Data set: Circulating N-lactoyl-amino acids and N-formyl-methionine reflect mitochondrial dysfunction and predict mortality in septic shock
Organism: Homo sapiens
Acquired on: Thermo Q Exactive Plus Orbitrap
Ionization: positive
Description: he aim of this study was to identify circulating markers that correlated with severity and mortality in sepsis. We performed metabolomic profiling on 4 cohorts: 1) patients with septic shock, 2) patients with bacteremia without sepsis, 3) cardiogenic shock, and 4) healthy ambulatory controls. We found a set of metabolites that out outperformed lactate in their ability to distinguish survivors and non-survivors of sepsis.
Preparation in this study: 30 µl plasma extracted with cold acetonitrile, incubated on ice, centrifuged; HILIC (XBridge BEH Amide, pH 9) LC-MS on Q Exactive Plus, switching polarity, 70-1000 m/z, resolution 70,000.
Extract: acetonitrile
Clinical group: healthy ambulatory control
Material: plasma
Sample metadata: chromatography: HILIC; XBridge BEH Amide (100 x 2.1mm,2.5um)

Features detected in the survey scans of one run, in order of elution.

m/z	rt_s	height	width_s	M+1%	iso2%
131.049	145	5.1e4	25	-	-
414.320	145	5.0e4	17	-	-
291.195	145	4.9e4	21	-	-
206.081	145	4.6e4	13	-	-
106.086	145	3.9e4	6	-	-
874.783	145	3.6e4	6	-	-
363.239	145	3.5e4	14	-	-
295.033	145	3.1e4	18	-	-
251.077	145	2.9e4	6	-	-
258.185	146	2.4e5	18	19	-
490.290	146	2.0e5	13	23	-
500.275	146	1.8e5	15	26	-
129.066	146	1.6e5	9	-	-
293.035	146	1.1e5	15	-	-
388.305	146	7.8e4	26	32	-
148.097	146	7.0e4	11	-	-
504.342	146	6.8e4	9	-	-
384.274	146	6.7e4	35	-	-
274.183	146	6.2e4	22	-	-
532.280	146	5.2e4	12	-	-
967.634	146	4.6e4	8	49	-
95.024	146	4.5e4	13	-	-
187.058	146	3.7e4	11	-	-
168.065	146	3.5e4	17	-	-
137.046	146	3.2e4	6	-	-
109.032	148	5.5e4	6	-	-
223.105	148	4.3e4	14	-	-
194.134	149	9.9e4	15	-	-
506.264	150	5.8e4	11	34	-
129.102	150	4.0e4	14	-	-
314.225	150	3.9e4	9	-	-
516.249	150	3.4e4	10	-	-
476.275	152	7.5e4	24	-	-
367.209	152	6.4e4	27	-	-
85.028	152	4.3e4	15	-	-
167.079	153	5.0e4	9	-	-
172.040	154	5.0e5	4	-	-
302.232	155	6.1e5	24	17	-
312.217	155	4.3e5	25	-	-
234.043	155	7.1e4	14	-	-
140.071	155	5.5e4	14	-	-
140.068	155	4.1e4	23	-	-
347.160	155	3.7e4	21	-	-
231.084	155	3.6e4	10	-	-
356.243	155	3.1e4	42	-	-
510.258	155	3.1e4	34	-	-
102.066	157	4.4e5	10	3	-
488.277	157	1.1e5	36	27	-
550.290	157	4.7e4	32	-	-
533.325	157	4.3e4	36	-	-
470.287	157	3.2e4	41	-	-
86.060	158	3.6e5	15	5	-
150.058	158	2.5e5	14	-	-
188.014	158	4.8e4	11	-	-
238.141	158	4.7e4	20	-	-
171.088	158	3.5e4	16	-	-
85.028	159	8.5e4	24	-	-
221.064	159	5.7e4	14	-	-
191.017	159	3.5e4	10	-	-
90.037	159	3.5e4	14	-	-
174.091	160	7.7e4	10	-	-
113.071	160	6.1e4	18	-	-
291.253	160	5.9e4	10	-	-
211.119	160	4.9e4	13	-	-
208.111	160	3.1e4	11	-	-
167.093	162	3.2e5	14	10	-
116.071	163	3.9e5	15	6	-
144.927	163	3.2e4	32	-	-
156.065	163	3.0e4	14	-	-
267.077	164	5.5e4	13	-	-
301.220	164	5.0e4	23	-	-
245.095	164	3.5e4	10	-	-
271.165	166	7.4e4	33	-	-
198.149	166	4.8e4	20	-	-
199.108	167	3.1e5	17	10	-
142.061	167	6.9e4	13	-	-
235.119	167	4.3e4	14	-	-
146.081	168	1.7e5	13	-	-
112.039	168	6.0e4	14	-	-
204.134	168	4.2e4	10	-	-
128.082	169	3.0e5	10	5	-
291.222	169	1.0e5	23	-	-
167.074	169	3.3e4	11	-	-
512.334	171	6.1e5	39	27	-
114.091	171	4.4e5	50	-	-
300.217	171	2.9e5	24	-	-
154.097	171	6.2e4	13	-	-
212.103	171	4.8e4	13	-	-
312.208	171	3.5e4	31	-	-
248.168	171	3.4e4	23	-	-
310.194	171	3.3e4	14	-	-
88.076	172	3.5e5	62	-	-
358.258	172	1.1e5	34	-	-
132.987	172	1.0e5	19	-	-
135.997	172	8.6e4	19	-	-
127.050	172	3.3e4	27	-	-
415.303	173	1.4e5	41	18	-
240.003	173	7.8e4	19	-	-
290.230	173	5.0e4	23	-	-
425.069	173	3.6e4	17	-	-
377.154	173	3.6e4	28	-	-
170.081	173	3.1e4	33	-	-
180.065	174	4.0e5	32	-	-
224.029	174	3.3e5	20	10	-
140.082	174	1.3e5	17	-	-
309.007	174	3.9e4	18	-	-
285.071	174	3.3e4	22	-	-
360.274	176	1.0e5	31	20	-
143.082	176	7.9e4	24	-	-
452.327	176	4.4e4	38	-	-
804.551	176	4.1e4	52	50	-
307.201	176	3.8e4	24	-	-
174.055	176	3.6e4	15	-	-
184.060	176	3.1e4	23	-	-
450.321	177	9.1e5	41	-	-
432.310	177	7.7e5	39	27	4
414.300	177	5.1e5	39	-	-
313.220	177	1.8e5	19	-	-
534.316	177	1.7e5	33	29	-
473.306	177	1.5e5	33	-	-
100.112	177	1.3e5	83	-	-
256.300	177	1.3e5	117	-	-
315.134	177	1.2e5	32	-	-
467.348	177	1.1e5	38	29	-
494.285	177	1.0e5	34	-	-
107.967	177	9.8e4	34	-	-
166.072	177	9.2e4	11	-	-
479.229	177	8.9e4	18	28	-
108.056	177	5.4e4	23	-	-
581.239	177	5.2e4	23	-	-
303.095	177	5.0e4	14	-	-
265.116	177	4.8e4	38	-	-
386.124	177	4.5e4	20	-	-
288.087	177	4.1e4	20	-	-
582.244	177	3.8e4	21	-	-
202.086	177	3.8e4	23	-	-
188.054	177	3.3e4	10	-	-
328.154	177	3.0e4	15	-	-
245.186	178	1.4e5	24	15	-
203.089	178	5.3e4	11	-	-
215.070	180	1.1e5	10	-	-
341.157	180	8.5e4	10	16	-
293.147	180	5.1e4	30	-	-
173.078	180	4.8e4	10	-	-
472.303	181	5.4e5	33	-	-
305.085	181	3.5e5	11	13	-
151.061	181	3.0e5	11	7	-
185.092	181	2.8e5	11	10	-
308.085	181	2.8e5	11	11	-
451.324	181	2.6e5	41	-	-
324.059	181	1.8e5	10	12	-
154.061	181	1.8e5	13	10	-
321.059	181	1.5e5	11	12	-
286.103	181	1.4e5	13	11	-
190.050	181	1.2e5	25	-	-
283.103	181	1.0e5	11	-	-
359.124	181	9.9e4	23	-	-
404.148	181	8.4e4	15	22	31
687.227	181	8.1e4	11	42	-
141.139	181	7.0e4	10	-	-
195.076	181	4.3e4	29	-	-
430.161	181	4.0e4	20	-	-
136.062	182	2.0e5	14	-	-
666.248	182	4.3e4	11	-	-
121.028	182	3.8e4	28	-	-
495.288	182	3.4e4	34	-	-
128.953	183	9.7e4	29	-	-
269.126	185	5.0e5	8	15	-
285.100	185	1.9e5	5	-	-
174.998	185	1.6e5	16	-	-
308.184	185	6.9e4	15	-	-
145.076	185	6.2e4	18	-	-
190.972	185	4.1e4	13	-	-
216.123	185	4.0e4	13	-	-
175.002	186	8.2e5	6	5	6
174.103	186	2.4e5	9	-	-
104.992	186	1.8e5	16	-	-
146.060	186	1.5e5	6	-	-
181.010	186	1.3e5	5	-	-
200.054	186	1.1e5	5	-	-
155.081	186	7.4e4	12	-	-
160.025	186	5.4e4	5	-	-
110.071	186	4.0e4	64	-	-
295.066	187	3.0e5	5	-	-
281.988	187	4.3e4	9	-	-
111.092	187	3.6e4	11	-	-
105.034	188	4.2e5	27	-	-
138.043	188	3.6e5	6	-	-
248.141	188	1.8e5	13	-	-
273.084	188	1.5e5	5	-	-
325.017	188	1.1e5	6	-	-
128.071	188	7.2e4	13	-	-
481.067	188	6.9e4	5	-	-
226.069	188	5.7e4	5	-	-
267.008	188	5.5e4	9	-	-
289.040	188	4.6e4	6	-	-
127.123	188	4.4e4	4	-	-
126.066	188	3.6e4	22	-	-
451.007	188	3.0e4	9	-	-
154.050	188	3.0e4	23	-	-
118.065	190	2.7e5	17	-	-
176.070	190	1.3e5	8	-	-
144.081	190	1.2e5	10	-	-
267.058	190	1.1e5	8	-	-
138.055	190	1.1e5	6	-	-
195.099	190	9.7e4	5	-	-
120.044	190	5.9e4	16	-	-
119.090	190	5.0e4	23	-	-
490.207	190	4.8e4	7	-	-
110.035	190	3.2e4	5	-	-
82.945	191	2.2e5	12	-	-
337.142	191	7.5e4	5	-	-
245.077	192	5.1e5	7	-	-
80.948	192	5.0e5	12	-	-
360.202	192	4.2e5	7	-	-
257.113	192	2.5e5	11	-	-
193.163	192	2.1e5	6	-	-
96.922	192	1.6e5	12	-	-
184.064	192	8.6e4	6	-	-
98.919	192	7.3e4	7	-	-
114.054	193	7.0e5	12	-	-
370.171	193	2.8e5	8	-	-
302.196	193	1.2e5	12	-	-
332.243	194	9.2e5	13	21	-
172.119	194	8.8e5	11	-	-
249.107	194	8.7e5	8	-	-
274.201	194	3.1e5	13	-	-
339.141	194	2.9e5	11	-	-
226.082	194	2.2e5	13	-	-
104.107	194	1.4e5	27	-	-
208.133	194	1.0e5	11	-	-
227.238	194	9.7e4	8	-	-
186.076	194	9.5e4	8	-	-
370.208	194	8.6e4	12	-	-
227.086	194	8.0e4	7	-	-
86.070	194	5.2e4	14	-	-
114.058	195	7.7e5	11	-	-
152.022	195	3.2e5	9	-	-
258.108	195	1.3e5	12	-	-
71.048	195	8.9e4	12	-	-
112.050	197	3.0e5	12	-	-
99.043	197	2.7e5	9	-	-
268.104	197	1.6e5	11	-	-
72.044	197	8.5e4	17	-	-
297.122	197	8.4e4	8	-	-
86.071	198	3.7e5	12	-	-
371.166	198	3.6e5	9	-	-
155.093	198	1.4e5	13	-	-
392.287	198	5.9e4	13	-	-
279.131	199	1.4e5	8	-	-
80.049	200	5.0e5	7	-	-
74.096	200	2.5e5	69	-	-
284.185	200	2.4e5	14	-	-
205.086	200	9.3e4	8	-	-
79.228	200	6.2e4	11	-	-
414.300	201	7.4e4	8	-	-
124.087	203	5.7e5	18	-	-
122.096	203	5.0e5	6	-	-
105.034	203	2.7e5	10	-	-
272.185	203	2.3e5	11	-	-
142.086	203	1.8e5	10	-	-
102.066	203	8.7e4	11	-	-
230.140	203	6.6e4	34	-	-
105.090	203	4.4e4	25	-	-
312.130	204	2.1e5	9	-	-
180.088	204	1.3e5	7	-	-
292.154	204	1.2e5	10	-	-
243.127	204	5.6e4	7	-	-
426.321	204	5.3e4	9	-	-
195.121	204	5.1e4	4	-	-
215.102	204	4.7e4	7	-	-
497.343	204	4.4e4	16	-	-
88.076	205	3.8e5	9	9	-
223.096	205	3.1e5	9	12	-
133.049	205	8.2e4	7	-	-
181.086	206	2.2e5	9	-	-
114.128	206	1.5e5	9	-	-
229.082	206	1.4e5	9	-	-
248.128	206	1.1e5	9	-	-
156.077	206	8.3e4	10	-	-
97.028	206	7.2e4	10	-	-
157.061	206	7.0e4	9	-	-
109.076	206	6.5e4	11	-	-
175.053	206	6.5e4	8	-	-
211.071	206	6.2e4	6	-	-
402.284	206	5.2e4	10	-	-
196.097	206	5.1e4	10	-	-
239.091	206	3.9e4	9	-	-
364.141	206	3.5e4	18	-	-
152.107	206	3.4e4	15	-	-
181.061	208	6.7e5	13	9	-
100.112	208	5.1e5	6	-	-
257.149	208	2.7e5	11	13	-
160.133	208	2.6e5	11	-	-
159.051	208	1.7e5	9	-	-
155.081	208	1.3e5	12	-	-
139.050	208	1.1e5	11	-	-
79.006	208	8.8e4	11	-	-
115.039	208	7.5e4	9	-	-
79.450	208	7.3e4	9	-	-
152.057	208	4.1e4	8	-	-
254.117	208	3.9e4	8	-	-
122.023	208	3.6e4	5	-	-
394.047	208	2.9e4	6	-	-
271.092	209	6.8e5	10	12	-
125.163	209	3.1e5	5	-	-
179.147	209	9.6e4	5	-	-
259.092	209	5.4e4	9	-	-
361.273	209	4.0e4	13	-	-
127.073	209	3.2e4	8	-	-
135.055	210	5.2e4	10	-	-
318.227	210	5.1e4	9	-	-
156.138	210	4.9e4	6	-	-
174.149	210	4.7e4	8	-	-
665.245	211	3.3e5	8	36	-
219.076	211	2.2e5	13	15	-
143.081	211	9.6e4	14	-	-
233.128	211	3.2e4	8	-	-
102.128	213	1.5e5	6	-	-
621.303	213	1.3e5	5	38	-
200.092	213	1.1e5	10	-	-
171.088	213	3.6e4	8	-	-
163.042	214	5.5e5	9	6	5
126.066	214	3.5e5	8	-	-
330.227	214	3.4e5	10	19	-
298.114	214	1.7e5	9	-	-
154.072	214	1.7e5	9	-	-
258.170	214	1.6e5	15	16	-
133.032	214	1.1e5	10	-	-
416.191	214	1.1e5	22	22	-
581.308	214	8.5e4	5	-	-
120.011	214	7.7e4	30	-	-
285.026	214	6.6e4	8	-	-
377.145	214	3.4e4	9	-	-
112.051	215	5.4e5	9	-	-
617.306	215	3.8e5	11	33	8
158.117	215	1.6e5	8	-	-
132.102	215	1.3e5	8	-	-
579.292	215	1.3e5	5	-	-
192.069	215	9.8e4	16	-	-
597.303	215	8.4e4	5	-	-
296.149	215	7.1e4	9	-	-
158.098	215	6.6e4	6	-	-
182.067	215	5.6e4	9	-	-
207.049	215	5.5e4	9	-	-
185.067	215	4.2e4	10	-	-
99.044	215	4.2e4	26	-	-
194.070	215	3.9e4	20	-	-
337.273	215	3.6e4	6	-	-
167.091	216	2.5e5	10	-	-
197.128	216	1.3e5	10	-	-
147.065	216	1.2e5	15	-	-
522.177	216	5.5e4	8	-	-
184.118	216	4.6e4	8	-	-
133.043	216	4.5e4	5	-	-
150.058	216	4.5e4	15	-	-
449.047	216	4.2e4	20	-	-
227.175	216	4.1e4	5	-	-
206.045	216	3.3e4	8	-	-
81.033	216	3.3e4	20	-	-
259.104	218	1.3e5	9	-	-
158.081	218	9.8e4	24	-	-
142.061	218	4.9e4	35	-	-
363.143	218	3.6e4	15	-	-
91.054	219	2.9e5	15	-	-
245.149	219	2.0e5	6	-	-
283.007	219	1.5e5	9	-	-
285.005	219	1.4e5	9	-	-
341.044	219	9.6e4	16	-	-
83.049	219	8.2e4	14	-	-
129.055	219	7.8e4	15	-	-
111.044	219	7.7e4	16	-	-
509.334	219	7.6e4	6	-	-
195.076	219	5.5e4	16	-	-
418.553	219	4.9e4	16	-	-
107.049	219	4.2e4	7	-	-
419.551	219	4.1e4	20	-	-
151.075	219	3.7e4	21	-	-
265.981	219	3.6e4	6	-	-
197.083	219	3.1e4	15	-	-
179.040	220	7.8e5	20	-	-
464.191	220	3.4e5	6	26	-
158.154	220	2.8e5	6	-	-
344.041	220	2.3e5	21	-	-
207.113	220	1.6e5	9	-	-
339.047	220	1.3e5	20	-	-
432.310	220	1.1e5	5	-	-
414.300	220	1.1e5	6	-	-
478.197	220	1.0e5	11	33	-
447.050	220	8.1e4	16	-	-
88.063	220	7.0e4	26	-	-
141.999	220	5.3e4	9	-	-
547.304	220	5.0e4	5	-	-
871.076	220	4.6e4	15	-	-
267.979	220	3.7e4	6	-	-
391.053	221	8.8e5	20	-	-
393.050	221	7.7e5	21	-	-
181.072	221	7.6e5	11	8	-
199.082	221	7.2e5	10	8	-
285.047	221	6.7e5	20	-	-
